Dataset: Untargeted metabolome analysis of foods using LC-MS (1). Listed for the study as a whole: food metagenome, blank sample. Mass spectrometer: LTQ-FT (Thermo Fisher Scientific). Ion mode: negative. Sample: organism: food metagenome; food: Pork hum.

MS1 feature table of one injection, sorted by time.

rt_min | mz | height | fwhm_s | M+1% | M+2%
18.82 | 611.145 | 6.8e4 | 7 | - | -
18.82 | 686.086 | 6.6e4 | 7 | - | -
18.82 | 725.108 | 5.7e4 | 6 | - | -
18.82 | 526.119 | 4.0e4 | 8 | - | -
18.82 | 191.019 | 2.4e4 | 7 | - | -
18.82 | 633.087 | 2.2e4 | 5 | - | -
18.82 | 211.001 | 1.6e4 | 8 | - | -
18.85 | 690.187 | 6.5e4 | 10 | 28 | -
18.85 | 634.071 | 5.2e4 | 6 | 19 | -
18.85 | 1014.155 | 4.9e4 | 6 | - | -
18.85 | 843.105 | 4.2e4 | 19 | - | -
18.85 | 567.098 | 3.9e4 | 6 | - | -
18.85 | 998.161 | 3.8e4 | 6 | - | -
18.85 | 591.109 | 3.5e4 | 8 | - | -
18.85 | 562.956 | 3.3e4 | 21 | - | -
18.85 | 614.745 | 3.2e4 | 21 | - | -
18.85 | 962.256 | 3.1e4 | 23 | - | -
18.85 | 372.105 | 3.0e4 | 5 | - | -
18.85 | 517.720 | 2.9e4 | 21 | - | -
18.85 | 562.076 | 2.9e4 | 21 | - | -
18.85 | 612.651 | 2.8e4 | 23 | - | -
18.85 | 1120.625 | 2.6e4 | 19 | - | -
18.85 | 491.093 | 2.5e4 | 6 | - | -
18.85 | 677.028 | 2.5e4 | 21 | - | -
18.85 | 519.215 | 2.5e4 | 21 | 32 | -
18.85 | 675.756 | 2.4e4 | 21 | - | -
18.85 | 516.976 | 2.3e4 | 21 | - | -
18.85 | 999.145 | 2.3e4 | 8 | - | -
18.85 | 561.199 | 2.2e4 | 21 | - | -
18.85 | 560.325 | 2.2e4 | 21 | - | -
18.85 | 673.226 | 2.2e4 | 17 | - | -
18.85 | 649.082 | 2.1e4 | 6 | - | -
18.85 | 258.146 | 2.0e4 | 6 | - | -
18.85 | 1127.653 | 2.0e4 | 19 | - | -
18.85 | 847.077 | 2.0e4 | 19 | - | -
18.85 | 610.570 | 1.9e4 | 23 | - | -
18.85 | 563.839 | 1.9e4 | 21 | - | -
18.85 | 846.081 | 1.8e4 | 19 | - | -
18.85 | 384.098 | 1.8e4 | 6 | - | -
18.85 | 1122.374 | 1.8e4 | 19 | - | -
18.85 | 481.137 | 1.7e4 | 11 | - | -
18.85 | 839.171 | 1.6e4 | 19 | - | -
18.85 | 671.968 | 1.6e4 | 11 | - | -
18.85 | 383.114 | 1.6e4 | 6 | - | -
18.85 | 674.488 | 1.5e4 | 11 | - | -
18.85 | 320.092 | 1.5e4 | 6 | - | -
18.85 | 1354.020 | 1.5e4 | 13 | - | -
18.85 | 966.133 | 1.3e4 | 25 | - | -
18.85 | 816.150 | 1.3e4 | 9 | - | -
18.85 | 483.725 | 1.3e4 | 21 | - | -
18.85 | 613.818 | 1.3e4 | 15 | - | -
18.85 | 518.840 | 1.3e4 | 23 | - | -
18.85 | 690.543 | 1.3e4 | 15 | - | -
18.85 | 841.133 | 1.3e4 | 14 | - | -
18.85 | 615.798 | 1.3e4 | 23 | - | -
18.85 | 479.852 | 1.3e4 | 19 | - | -
18.85 | 561.637 | 1.2e4 | 21 | - | -
18.85 | 480.494 | 1.2e4 | 13 | - | -
18.87 | 472.167 | 4.9e4 | 11 | 24 | -
18.87 | 706.182 | 4.1e4 | 9 | 29 | -
18.87 | 673.079 | 3.9e4 | 10 | 15 | -
18.87 | 964.837 | 3.5e4 | 23 | - | -
18.87 | 650.065 | 3.2e4 | 8 | - | -
18.87 | 967.433 | 2.9e4 | 21 | - | -
18.87 | 750.212 | 2.8e4 | 21 | - | -
18.87 | 498.090 | 2.6e4 | 6 | - | -
18.87 | 959.688 | 2.5e4 | 23 | - | -
18.87 | 747.094 | 2.4e4 | 21 | - | -
18.87 | 995.230 | 2.4e4 | 8 | 29 | -
18.87 | 748.650 | 2.4e4 | 21 | - | -
18.87 | 1124.129 | 2.2e4 | 21 | - | -
18.87 | 1015.139 | 1.6e4 | 8 | - | -
18.87 | 1125.888 | 1.4e4 | 19 | - | -
18.87 | 613.696 | 1.2e4 | 21 | - | -
18.87 | 634.220 | 1.2e4 | 8 | - | -
18.89 | 675.108 | 5.4e4 | 8 | - | -
18.89 | 980.150 | 5.2e4 | 8 | 39 | -
18.89 | 674.063 | 5.0e4 | 8 | 25 | -
18.89 | 691.103 | 3.8e4 | 10 | 17 | -
18.89 | 689.073 | 3.7e4 | 8 | 16 | -
18.89 | 665.105 | 1.6e4 | 14 | - | -
18.92 | 489.571 | 4.3e4 | 6 | - | -
18.92 | 629.054 | 2.4e4 | 8 | 20 | -
18.92 | 627.122 | 1.7e4 | 8 | - | -
18.95 | 996.144 | 2.0e4 | 18 | 25 | -
18.98 | 383.122 | 2.2e4 | 9 | - | -
18.98 | 690.058 | 1.9e4 | 16 | - | -
18.98 | 497.569 | 1.6e4 | 16 | 39 | -
19.01 | 591.179 | 3.8e4 | 12 | - | -
19.01 | 627.156 | 2.1e4 | 12 | - | -
19.04 | 541.154 | 2.7e4 | 153 | - | -
19.04 | 381.098 | 2.4e4 | 14 | - | -
19.12 | 461.151 | 1.5e4 | 26 | 16 | -
19.20 | 257.078 | 1.6e4 | 14 | - | -
19.20 | 601.210 | 1.5e4 | 12 | 22 | -
19.28 | 547.153 | 6.3e4 | 11 | 20 | -
19.28 | 687.211 | 2.0e4 | 9 | 28 | -
19.28 | 523.062 | 1.4e4 | 13 | - | -
19.32 | 859.260 | 6.2e4 | 9 | 32 | -
19.32 | 895.236 | 6.0e4 | 9 | 31 | 31
